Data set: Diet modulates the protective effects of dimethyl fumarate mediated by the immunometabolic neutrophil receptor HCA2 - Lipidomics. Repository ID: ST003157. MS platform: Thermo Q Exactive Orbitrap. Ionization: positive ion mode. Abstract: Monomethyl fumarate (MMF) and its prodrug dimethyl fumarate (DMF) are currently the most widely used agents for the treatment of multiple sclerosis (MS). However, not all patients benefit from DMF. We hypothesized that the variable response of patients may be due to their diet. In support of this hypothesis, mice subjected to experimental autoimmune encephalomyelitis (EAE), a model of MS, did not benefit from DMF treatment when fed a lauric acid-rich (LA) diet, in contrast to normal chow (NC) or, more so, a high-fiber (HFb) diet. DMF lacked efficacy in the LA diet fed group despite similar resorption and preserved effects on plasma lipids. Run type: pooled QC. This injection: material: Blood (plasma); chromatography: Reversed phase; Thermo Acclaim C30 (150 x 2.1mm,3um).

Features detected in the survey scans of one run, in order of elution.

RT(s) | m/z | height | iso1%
555 | 1969.416 | 5.6e6 | -
555 | 1968.912 | 5.3e6 | 103
555 | 2348.196 | 4.8e6 | 182
555 | 1933.913 | 4.2e6 | -
555 | 2326.698 | 3.9e6 | -
555 | 2338.678 | 3.4e6 | -
555 | 2350.702 | 3.3e6 | -
555 | 1946.912 | 3.2e6 | -
555 | 651.531 | 2.3e6 | -
555 | 1585.615 | 1.9e6 | -
555 | 1964.390 | 1.6e6 | -
559 | 1185.344 | 7.3e6 | 143
559 | 770.566 | 7.0e6 | 45
559 | 1198.852 | 4.6e6 | -
559 | 854.572 | 4.4e6 | -
559 | 816.590 | 3.4e6 | -
559 | 1206.833 | 1.6e6 | -
559 | 1972.393 | 1.4e6 | -
562 | 625.517 | 7.4e6 | 50
562 | 874.554 | 6.4e6 | -
562 | 848.537 | 6.4e6 | -
562 | 717.591 | 5.5e6 | 49
562 | 842.565 | 2.4e6 | -
562 | 1633.119 | 2.3e6 | -
565 | 842.627 | 6.0e6 | 49
565 | 818.566 | 3.0e6 | -
569 | 1534.160 | 9.0e6 | 91
569 | 843.582 | 4.4e6 | -
569 | 1558.164 | 2.9e6 | -
569 | 603.533 | 2.5e6 | -
569 | 1167.883 | 2.3e6 | -
569 | 1183.871 | 1.3e6 | -
569 | 706.539 | 8.4e5 | -
572 | 575.502 | 6.7e6 | -
572 | 1549.188 | 4.6e6 | -
572 | 751.599 | 4.1e6 | -
572 | 1600.164 | 3.6e6 | 113
572 | 1638.139 | 3.0e6 | 127
572 | 1548.183 | 2.6e6 | -
572 | 1573.187 | 1.9e6 | -
572 | 1605.166 | 1.9e6 | -
572 | 1588.660 | 1.3e6 | -
575 | 1499.172 | 6.9e6 | -
575 | 1662.150 | 5.6e6 | 85
575 | 1555.147 | 3.7e6 | 86
575 | 1646.124 | 3.4e6 | 54
575 | 341.304 | 1.6e6 | -
575 | 1504.128 | 1.0e6 | -
575 | 716.556 | 9.7e5 | -
579 | 742.537 | 7.2e6 | 41
579 | 1551.151 | 5.3e6 | -
579 | 1519.181 | 4.9e6 | -
579 | 601.518 | 4.0e6 | 30
579 | 1693.121 | 3.7e6 | 85
579 | 1574.154 | 3.6e6 | 104
579 | 1796.096 | 3.1e6 | 132
579 | 1721.154 | 2.7e6 | -
579 | 1526.200 | 1.3e6 | -
579 | 1496.145 | 1.2e6 | -
579 | 1678.125 | 7.1e5 | -
583 | 931.526 | 2.3e6 | 49
583 | 810.518 | 2.2e6 | -
583 | 1716.105 | 1.3e6 | 149
583 | 1818.081 | 8.3e5 | -
583 | 1638.642 | 7.0e5 | -
583 | 1729.118 | 5.4e5 | -
583 | 1656.136 | 5.0e5 | -
586 | 692.558 | 7.3e6 | 39
586 | 788.556 | 4.8e6 | 54
586 | 1614.141 | 3.5e6 | 105
586 | 1580.161 | 3.5e6 | 94
586 | 1606.173 | 2.4e6 | 67
586 | 774.544 | 1.7e6 | 50
586 | 822.541 | 1.4e6 | -
586 | 1609.194 | 1.3e6 | -
586 | 1683.135 | 1.1e6 | -
586 | 769.554 | 1.1e6 | -
586 | 840.587 | 9.9e5 | -
586 | 1212.369 | 8.8e5 | -
590 | 1604.162 | 2.4e6 | -
590 | 1628.158 | 1.9e6 | 79
590 | 1648.142 | 1.6e6 | -
590 | 814.571 | 1.5e6 | 57
590 | 1660.139 | 1.3e6 | 69
590 | 898.552 | 1.3e6 | 53
590 | 1669.114 | 1.1e6 | 111
594 | 829.618 | 7.1e6 | 50
594 | 885.546 | 4.5e6 | 86
594 | 863.563 | 3.7e6 | 48
594 | 907.528 | 2.3e6 | 36
594 | 812.546 | 1.9e6 | 58
594 | 848.536 | 9.6e5 | 68
597 | 570.547 | 8.3e6 | 32
597 | 1469.013 | 4.5e6 | 112
597 | 1197.880 | 4.2e6 | 89
597 | 1495.026 | 3.1e6 | 87
597 | 1438.042 | 2.4e6 | 89
597 | 1447.030 | 2.2e6 | -
597 | 1442.998 | 1.6e6 | 121
597 | 1482.016 | 1.6e6 | 71
597 | 844.622 | 1.6e6 | 68
597 | 804.612 | 1.4e6 | 52
597 | 1416.059 | 1.1e6 | -
597 | 1493.005 | 7.9e5 | -
600 | 766.538 | 7.5e6 | 44
600 | 721.507 | 7.4e6 | -
600 | 722.503 | 6.8e6 | -
600 | 701.409 | 5.0e6 | 54
600 | 1384.950 | 4.8e6 | -
600 | 750.544 | 4.6e6 | -
600 | 726.462 | 3.9e6 | 49
600 | 439.203 | 3.3e6 | -
600 | 651.535 | 3.0e6 | 48
600 | 625.519 | 2.3e6 | -
600 | 667.446 | 1.8e6 | -
600 | 867.584 | 1.7e6 | -
600 | 682.538 | 1.2e6 | -
600 | 327.078 | 1.1e6 | -
600 | 383.140 | 1.0e6 | -
600 | 609.523 | 9.0e5 | -
600 | 767.628 | 8.9e5 | -
600 | 1421.014 | 6.6e5 | -
600 | 752.554 | 6.4e5 | -
602 | 886.631 | 1.5e6 | 52
602 | 687.494 | 1.3e6 | -
606 | 862.554 | 5.1e6 | -
606 | 764.558 | 3.4e6 | 54
606 | 1457.012 | 2.5e6 | 108
606 | 858.559 | 1.8e6 | -
606 | 740.557 | 1.0e6 | -
606 | 561.449 | 9.2e5 | -
606 | 1436.038 | 7.1e5 | -
606 | 793.555 | 6.4e5 | -
609 | 718.575 | 7.4e6 | 44
609 | 820.582 | 3.6e6 | 50
609 | 1541.175 | 2.8e6 | -
609 | 1575.154 | 1.8e6 | -
609 | 1559.170 | 1.7e6 | -
613 | 874.554 | 7.7e6 | 44
613 | 1578.183 | 6.8e6 | 98
613 | 1556.165 | 6.7e6 | 97
613 | 1552.168 | 5.3e6 | 95
613 | 822.540 | 4.0e6 | 55
613 | 784.510 | 3.7e6 | 54
613 | 1582.181 | 3.3e6 | 90
613 | 810.538 | 2.2e6 | -
613 | 577.519 | 1.9e6 | -
613 | 785.528 | 1.8e6 | -
613 | 1600.162 | 1.8e6 | 94
613 | 1534.119 | 9.9e5 | -
613 | 942.540 | 9.7e5 | -
613 | 891.542 | 9.1e5 | -
613 | 1203.371 | 9.1e5 | -
613 | 1216.877 | 6.8e5 | -
617 | 1606.183 | 4.0e6 | 114
617 | 900.569 | 2.7e6 | 57
617 | 751.546 | 1.8e6 | -
617 | 1624.155 | 1.8e6 | -
617 | 1211.866 | 1.6e6 | 69
617 | 814.610 | 1.3e6 | -
617 | 1598.179 | 9.4e5 | -
620 | 924.569 | 8.4e6 | 54
620 | 1666.174 | 7.4e6 | -
620 | 834.684 | 7.2e6 | 51
620 | 1629.181 | 3.9e6 | -
620 | 872.555 | 3.7e6 | -
620 | 1628.198 | 3.5e6 | -
620 | 1602.178 | 3.1e6 | 92
620 | 1223.362 | 2.3e6 | 122
620 | 1237.376 | 2.2e6 | 90
620 | 1629.667 | 2.0e6 | -
620 | 1653.669 | 1.8e6 | -
620 | 1615.148 | 1.5e6 | -
620 | 1615.657 | 1.4e6 | -
620 | 1642.672 | 1.4e6 | -
620 | 810.521 | 1.2e6 | 55
620 | 889.573 | 1.1e6 | -
620 | 1626.170 | 1.1e6 | 120
620 | 883.603 | 1.0e6 | -
620 | 1638.148 | 8.3e5 | -
620 | 1635.152 | 7.7e5 | -
623 | 629.550 | 7.7e6 | 50
623 | 835.537 | 3.8e6 | -
623 | 906.604 | 3.3e6 | -
623 | 653.550 | 2.9e6 | -
623 | 1565.204 | 2.5e6 | -
623 | 1658.137 | 1.6e6 | -
623 | 2021.452 | 8.7e5 | -
627 | 792.588 | 7.7e6 | 60
627 | 1566.139 | 3.6e6 | 111
627 | 1186.856 | 3.2e6 | -
627 | 1660.145 | 2.6e6 | 104
627 | 826.557 | 2.5e6 | -
627 | 1187.360 | 1.7e6 | -
630 | 1586.134 | 8.6e6 | 90
630 | 843.583 | 7.2e6 | 53
630 | 1516.127 | 7.1e6 | 105
630 | 850.552 | 4.8e6 | -
630 | 1610.128 | 4.3e6 | -
630 | 1554.174 | 2.7e6 | -
